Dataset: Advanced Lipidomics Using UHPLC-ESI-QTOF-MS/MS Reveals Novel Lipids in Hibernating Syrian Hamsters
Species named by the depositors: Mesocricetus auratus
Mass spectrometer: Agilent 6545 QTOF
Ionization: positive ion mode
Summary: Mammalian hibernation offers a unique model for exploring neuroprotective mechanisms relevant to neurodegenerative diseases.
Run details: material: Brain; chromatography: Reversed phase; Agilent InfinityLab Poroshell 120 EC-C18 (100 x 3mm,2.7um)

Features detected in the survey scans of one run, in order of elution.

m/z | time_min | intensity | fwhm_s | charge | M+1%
421.3637 | 3.17 | 2.6e2 | 11 | - | -
403.3608 | 3.19 | 9.2e2 | 24 | - | -
652.3811 | 3.19 | 9.1e2 | 8 | - | -
878.5375 | 3.19 | 7.3e2 | 10 | - | -
360.3614 | 3.19 | 5.9e2 | 66 | - | -
676.4535 | 3.19 | 5.5e2 | 16 | - | -
178.1232 | 3.19 | 4.5e2 | 23 | - | -
176.1385 | 3.19 | 3.6e2 | 30 | - | -
639.3693 | 3.19 | 3.4e2 | 10 | - | -
464.3135 | 3.21 | 1.6e3 | 6 | - | -
436.2901 | 3.21 | 1.2e3 | 4 | - | -
652.4139 | 3.21 | 8.2e2 | 8 | 1 | 45
396.3472 | 3.21 | 6.0e2 | 7 | - | -
665.4554 | 3.21 | 5.7e2 | 20 | 1 | 59
236.1278 | 3.21 | 5.4e2 | 53 | - | -
341.3042 | 3.21 | 4.8e2 | 24 | - | -
860.5267 | 3.24 | 1.0e3 | 8 | 1 | 66
413.3391 | 3.24 | 6.3e2 | 20 | - | -
138.1277 | 3.24 | 5.6e2 | 38 | - | -
864.5572 | 3.24 | 4.7e2 | 40 | - | -
622.3719 | 3.24 | 4.2e2 | 18 | - | -
849.5658 | 3.24 | 4.2e2 | 34 | - | -
100.0756 | 3.24 | 3.3e2 | 27 | - | -
366.3113 | 3.26 | 1.4e3 | 7 | - | -
385.3786 | 3.26 | 7.7e2 | 22 | - | -
559.4298 | 3.26 | 6.4e2 | 10 | - | -
686.4375 | 3.26 | 5.6e2 | 11 | - | -
851.5800 | 3.26 | 4.6e2 | 32 | - | -
687.4370 | 3.26 | 4.3e2 | 10 | - | -
760.5789 | 3.26 | 3.6e2 | 31 | - | -
664.4532 | 3.29 | 1.3e3 | 24 | - | -
396.3078 | 3.29 | 4.2e2 | 28 | - | -
309.2260 | 3.29 | 3.4e2 | 17 | - | -
585.4767 | 3.29 | 3.1e2 | 17 | - | -
507.3785 | 3.29 | 3.0e2 | 6 | - | -
810.5737 | 3.29 | 3.0e2 | 10 | - | -
409.3199 | 3.31 | 1.3e3 | 15 | 1 | 26
844.5308 | 3.31 | 8.7e2 | 27 | 1 | 53
587.4268 | 3.31 | 4.0e2 | 14 | - | -
327.2012 | 3.31 | 3.4e2 | 17 | - | -
886.5070 | 3.31 | 2.9e2 | 8 | - | -
674.4043 | 3.31 | 2.3e2 | 14 | - | -
823.5521 | 3.33 | 6.5e2 | 46 | - | -
527.4354 | 3.33 | 6.2e2 | 186 | - | -
354.3354 | 3.33 | 5.3e2 | 7 | - | -
388.3171 | 3.33 | 4.4e2 | 166 | - | -
112.0948 | 3.33 | 4.1e2 | 34 | - | -
886.5384 | 3.33 | 4.0e2 | 47 | - | -
463.3149 | 3.33 | 3.9e2 | 45 | - | -
804.5002 | 3.33 | 2.5e2 | 12 | - | -
449.3022 | 3.35 | 1.5e3 | 5 | - | -
722.5016 | 3.35 | 8.0e2 | 12 | - | -
850.5787 | 3.35 | 7.3e2 | 28 | - | -
718.4273 | 3.35 | 5.5e2 | 17 | - | -
888.5195 | 3.35 | 3.6e2 | 7 | - | -
826.4851 | 3.35 | 3.1e2 | 15 | - | -
397.3527 | 3.37 | 1.7e3 | 5 | - | -
834.5841 | 3.37 | 1.5e3 | 19 | 1 | 49
818.5885 | 3.37 | 1.2e3 | 9 | - | -
295.2737 | 3.37 | 1.2e3 | 5 | - | -
339.2989 | 3.37 | 8.3e2 | 7 | - | -
862.5412 | 3.37 | 8.3e2 | 28 | - | -
728.4496 | 3.37 | 5.5e2 | 5 | - | -
517.3876 | 3.37 | 5.2e2 | 14 | - | -
384.2957 | 3.37 | 4.7e2 | 41 | - | -
443.3448 | 3.37 | 4.7e2 | 19 | - | -
870.5454 | 3.37 | 4.5e2 | 31 | - | -
399.3572 | 3.37 | 4.1e2 | 87 | - | -
228.1952 | 3.37 | 3.2e2 | 14 | - | -
661.4195 | 3.40 | 8.0e2 | 8 | - | -
513.4149 | 3.40 | 4.4e2 | 5 | - | -
473.3236 | 3.40 | 4.3e2 | 11 | - | -
573.4528 | 3.40 | 4.3e2 | 24 | - | -
826.5199 | 3.40 | 3.6e2 | 38 | - | -
370.2946 | 3.42 | 6.8e2 | 5 | - | -
377.3261 | 3.42 | 5.2e2 | 27 | - | -
637.4198 | 3.42 | 5.2e2 | 16 | - | -
662.4085 | 3.42 | 4.7e2 | 15 | - | -
186.9117 | 3.42 | 4.1e2 | 12 | - | -
870.5122 | 3.42 | 3.6e2 | 10 | - | -
469.3912 | 3.44 | 7.1e2 | 36 | - | -
796.5311 | 3.44 | 6.8e2 | 9 | - | -
743.4694 | 3.44 | 6.7e2 | 8 | - | -
636.3865 | 3.44 | 6.7e2 | 11 | - | -
620.3532 | 3.44 | 5.6e2 | 9 | - | -
780.5386 | 3.44 | 5.3e2 | 70 | - | -
863.5444 | 3.44 | 4.6e2 | 27 | 1 | 80
680.4613 | 3.44 | 4.1e2 | 5 | - | -
327.3821 | 3.44 | 2.9e2 | 13 | - | -
831.5525 | 3.44 | 2.8e2 | 10 | - | -
162.1126 | 3.44 | 2.7e2 | 19 | - | -
392.3268 | 3.46 | 1.4e3 | 8 | 1 | 27
618.3763 | 3.46 | 1.2e3 | 5 | - | -
604.3612 | 3.46 | 9.7e2 | 6 | - | -
341.2637 | 3.46 | 9.1e2 | 87 | - | -
344.3145 | 3.46 | 8.5e2 | 5 | - | -
650.4025 | 3.46 | 4.1e2 | 10 | - | -
856.5640 | 3.46 | 3.6e2 | 7 | - | -
455.3369 | 3.49 | 1.8e3 | 6 | - | -
562.3496 | 3.49 | 1.7e3 | 6 | 1 | 35
620.4027 | 3.49 | 1.5e3 | 6 | - | -
552.3034 | 3.49 | 1.2e3 | 6 | - | -
832.5674 | 3.49 | 1.0e3 | 28 | 1 | 49
602.3427 | 3.49 | 8.1e2 | 8 | - | -
817.5755 | 3.49 | 6.9e2 | 9 | - | -
679.4730 | 3.49 | 5.1e2 | 45 | - | -
628.3563 | 3.49 | 4.9e2 | 6 | - | -
648.4233 | 3.49 | 4.8e2 | 9 | - | -
838.5408 | 3.49 | 3.9e2 | 19 | - | -
379.2816 | 3.49 | 3.7e2 | 10 | - | -
397.3427 | 3.50 | 9.0e2 | 5 | - | -
385.3501 | 3.50 | 7.6e2 | 15 | - | -
842.5179 | 3.50 | 7.0e2 | 16 | 1 | 61
729.5239 | 3.50 | 4.1e2 | 22 | - | -
649.4216 | 3.50 | 3.8e2 | 15 | - | -
638.4062 | 3.50 | 3.7e2 | 8 | - | -
900.5220 | 3.50 | 2.9e2 | 10 | - | -
822.5485 | 3.53 | 8.1e2 | 50 | - | -
339.2899 | 3.53 | 5.1e2 | 8 | - | -
446.3456 | 3.53 | 3.5e2 | 9 | - | -
456.2856 | 3.53 | 3.4e2 | 19 | - | -
410.3239 | 3.53 | 2.8e2 | 8 | - | -
802.5211 | 3.53 | 2.8e2 | 12 | - | -
852.5013 | 3.53 | 2.4e2 | 10 | - | -
678.4698 | 3.55 | 1.1e3 | 23 | - | -
584.4725 | 3.55 | 7.8e2 | 117 | - | -
327.3009 | 3.55 | 6.9e2 | 9 | - | -
435.2659 | 3.55 | 6.8e2 | 66 | - | -
411.3109 | 3.55 | 6.7e2 | 5 | - | -
371.3238 | 3.55 | 5.3e2 | 10 | - | -
519.4001 | 3.55 | 4.9e2 | 7 | - | -
428.3745 | 3.55 | 3.9e2 | 12 | - | -
762.5266 | 3.55 | 3.6e2 | 12 | - | -
814.5211 | 3.55 | 3.3e2 | 27 | - | -
545.4176 | 3.55 | 3.2e2 | 11 | - | -
369.2398 | 3.57 | 1.1e3 | 7 | - | -
726.6012 | 3.57 | 8.1e2 | 5 | - | -
101.1073 | 3.57 | 4.6e2 | 34 | - | -
688.5162 | 3.57 | 3.1e2 | 7 | - | -
636.4224 | 3.59 | 9.8e2 | 15 | - | -
644.3918 | 3.59 | 4.8e2 | 6 | - | -
702.5351 | 3.59 | 4.8e2 | 69 | - | -
836.5964 | 3.59 | 4.6e2 | 16 | - | -
732.5467 | 3.59 | 3.1e2 | 15 | - | -
608.4363 | 3.59 | 3.0e2 | 10 | - | -
650.4388 | 3.62 | 1.7e3 | 11 | 1 | 40
540.4462 | 3.62 | 1.1e3 | 113 | - | -
388.3935 | 3.62 | 1.1e3 | 88 | - | -
104.9921 | 3.62 | 3.6e2 | 12 | - | -
186.9119 | 3.62 | 3.4e2 | 17 | - | -
195.1222 | 3.64 | 1.2e3 | 78 | - | -
391.3491 | 3.64 | 6.1e2 | 84 | - | -
279.0931 | 3.64 | 4.1e2 | 44 | - | -
364.3416 | 3.64 | 3.9e2 | 77 | - | -
287.2069 | 3.64 | 3.9e2 | 31 | - | -
788.5420 | 3.66 | 1.2e3 | 12 | - | -
433.3312 | 3.66 | 1.0e3 | 7 | - | -
776.5431 | 3.66 | 5.9e2 | 23 | - | -
421.3559 | 3.66 | 2.5e2 | 12 | - | -
594.3758 | 3.69 | 1.5e3 | 6 | - | -
496.4203 | 3.69 | 1.4e3 | 112 | 1 | 41
387.3254 | 3.69 | 6.6e2 | 6 | - | -
628.4990 | 3.69 | 6.0e2 | 115 | - | -
415.3201 | 3.69 | 5.9e2 | 22 | - | -
804.5375 | 3.69 | 5.7e2 | 42 | 1 | 61
485.3934 | 3.69 | 3.9e2 | 34 | - | -
672.5240 | 3.69 | 3.9e2 | 55 | - | -
665.4561 | 3.69 | 3.7e2 | 8 | - | -
608.3913 | 3.71 | 1.4e3 | 10 | 1 | 37
379.2818 | 3.71 | 7.2e2 | 8 | - | -
534.3552 | 3.71 | 6.4e2 | 6 | - | -
846.5117 | 3.71 | 4.9e2 | 10 | - | -
585.4749 | 3.71 | 3.8e2 | 32 | - | -
828.5014 | 3.71 | 3.6e2 | 11 | - | -
167.1532 | 3.71 | 3.0e2 | 8 | - | -
175.1477 | 3.73 | 1.1e3 | 6 | - | -
109.1018 | 3.73 | 9.8e2 | 6 | - | -
339.2982 | 3.73 | 5.2e2 | 6 | - | -
405.3682 | 3.73 | 5.1e2 | 84 | - | -
312.3626 | 3.73 | 4.9e2 | 36 | - | -
774.5276 | 3.73 | 4.6e2 | 28 | - | -
558.4242 | 3.73 | 4.4e2 | 51 | - | -
221.1169 | 3.73 | 2.9e2 | 14 | - | -
408.3677 | 3.76 | 1.2e3 | 78 | 1 | 32
615.4868 | 3.76 | 4.4e2 | 57 | - | -
882.5184 | 3.76 | 3.1e2 | 14 | - | -
564.3626 | 3.78 | 8.9e2 | 11 | - | -
381.3101 | 3.78 | 5.7e2 | 7 | - | -
541.4515 | 3.78 | 5.1e2 | 88 | - | -
172.1147 | 3.78 | 4.6e2 | 41 | - | -
812.5056 | 3.78 | 4.3e2 | 11 | - | -
866.5332 | 3.78 | 3.7e2 | 25 | - | -
452.3938 | 3.80 | 1.4e3 | 112 | - | -
395.3557 | 3.80 | 4.9e2 | 48 | - | -
872.5275 | 3.80 | 4.4e2 | 17 | - | -
850.5709 | 3.80 | 3.4e2 | 8 | - | -
848.5607 | 3.83 | 7.1e2 | 67 | - | -
389.3963 | 3.83 | 4.5e2 | 69 | - | -
573.4515 | 3.83 | 4.4e2 | 22 | - | -
419.3520 | 3.85 | 1.1e3 | 4 | - | -
